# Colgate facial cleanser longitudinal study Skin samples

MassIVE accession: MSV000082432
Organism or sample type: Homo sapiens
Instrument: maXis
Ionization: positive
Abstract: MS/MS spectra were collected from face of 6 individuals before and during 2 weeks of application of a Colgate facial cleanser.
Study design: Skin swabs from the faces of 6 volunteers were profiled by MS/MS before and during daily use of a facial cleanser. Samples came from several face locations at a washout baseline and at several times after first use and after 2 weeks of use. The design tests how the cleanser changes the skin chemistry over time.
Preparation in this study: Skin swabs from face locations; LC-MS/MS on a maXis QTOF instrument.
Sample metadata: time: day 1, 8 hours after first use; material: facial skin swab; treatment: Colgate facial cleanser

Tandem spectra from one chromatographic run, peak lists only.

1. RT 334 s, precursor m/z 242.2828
81.0717 / 105
103.0729 / 145
139.1134 / 122
155.1433 / 130
169.1102 / 132
187.1458 / 92
196.0152 / 235
205.1210 / 50
225.1930 / 147
242.2794 / 999

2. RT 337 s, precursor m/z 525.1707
139.0796 / 111
167.1145 / 78
199.1651 / 90
225.0076 / 81
243.2191 / 99
269.1891 / 71
293.2025 / 96
327.2464 / 77
377.1273 / 76
442.2824 / 75
463.3132 / 81
473.2679 / 87
489.2838 / 79
525.1715 / 999

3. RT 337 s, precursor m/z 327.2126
137.1292 / 44
165.0894 / 62
175.0206 / 51
183.1044 / 101
185.0267 / 49
185.1284 / 95
219.1976 / 83
255.0979 / 49
286.2879 / 75
307.2584 / 56
308.2052 / 59
309.1989 / 98
325.1995 / 64
327.2107 / 999

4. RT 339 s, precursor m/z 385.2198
151.0970 / 87
152.0995 / 8
187.0618 / 8
197.1290 / 8
199.1670 / 15
231.0816 / 12
254.2524 / 13
305.2709 / 152
306.2724 / 31
316.7841 / 8
327.2081 / 25
383.2685 / 8
383.3362 / 8
385.2203 / 999

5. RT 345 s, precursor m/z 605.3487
109.1074 / 182
117.0928 / 148
127.0379 / 131
159.0783 / 145
166.1320 / 159
227.1975 / 155
228.1343 / 187
229.1056 / 127
239.0672 / 150
289.1819 / 219
415.3015 / 249
533.3032 / 132
603.3927 / 293
605.3516 / 999

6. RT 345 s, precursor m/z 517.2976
93.0695 / 644
145.0504 / 447
174.1331 / 427
177.1120 / 716
193.1241 / 434
258.1968 / 414
283.1790 / 999
350.2368 / 611
363.2427 / 447
429.1895 / 532
437.2852 / 789
473.1949 / 427
479.3217 / 434
515.2525 / 513

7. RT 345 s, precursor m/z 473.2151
89.0606 / 32
95.0506 / 14
133.0859 / 56
177.1117 / 30
178.1231 / 14
199.2073 / 27
239.1506 / 123
243.2335 / 28
287.2624 / 33
393.3227 / 999
394.3242 / 177
395.3241 / 29
458.3038 / 20
473.2165 / 27

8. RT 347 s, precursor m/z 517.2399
93.0745 / 51
133.0834 / 173
163.1160 / 54
177.1103 / 126
202.2166 / 85
269.1893 / 93
283.1793 / 74
332.2946 / 55
397.2872 / 69
437.3481 / 420
438.3677 / 95
501.3259 / 57
515.3600 / 127
517.2396 / 999

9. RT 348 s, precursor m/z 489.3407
143.1112 / 110
158.0799 / 72
167.1104 / 79
196.1099 / 93
217.1286 / 70
236.1357 / 84
329.2029 / 72
333.2031 / 79
386.2506 / 74
393.3186 / 165
408.3580 / 83
426.1487 / 84
487.3393 / 224
489.3439 / 999

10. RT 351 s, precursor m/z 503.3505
107.0864 / 94
150.9924 / 128
174.1407 / 122
181.0699 / 141
185.9561 / 96
205.0856 / 148
207.0958 / 130
225.1673 / 120
244.1798 / 126
306.2836 / 122
343.2344 / 118
483.3244 / 124
501.2511 / 100
503.3512 / 999

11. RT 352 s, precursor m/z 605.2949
178.1156 / 97
219.1258 / 75
221.1409 / 217
239.0875 / 110
239.1547 / 97
287.2645 / 125
361.2339 / 78
393.2283 / 78
485.3396 / 279
525.3988 / 695
526.4015 / 275
527.4123 / 126
603.3903 / 100
605.2937 / 999

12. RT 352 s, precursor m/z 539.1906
93.0681 / 361
133.0878 / 779
143.1094 / 478
155.1003 / 429
164.1204 / 346
175.1106 / 346
199.1657 / 853
203.1450 / 351
225.1651 / 487
253.1147 / 331
297.2335 / 366
351.2166 / 473
353.2024 / 327
539.1912 / 999
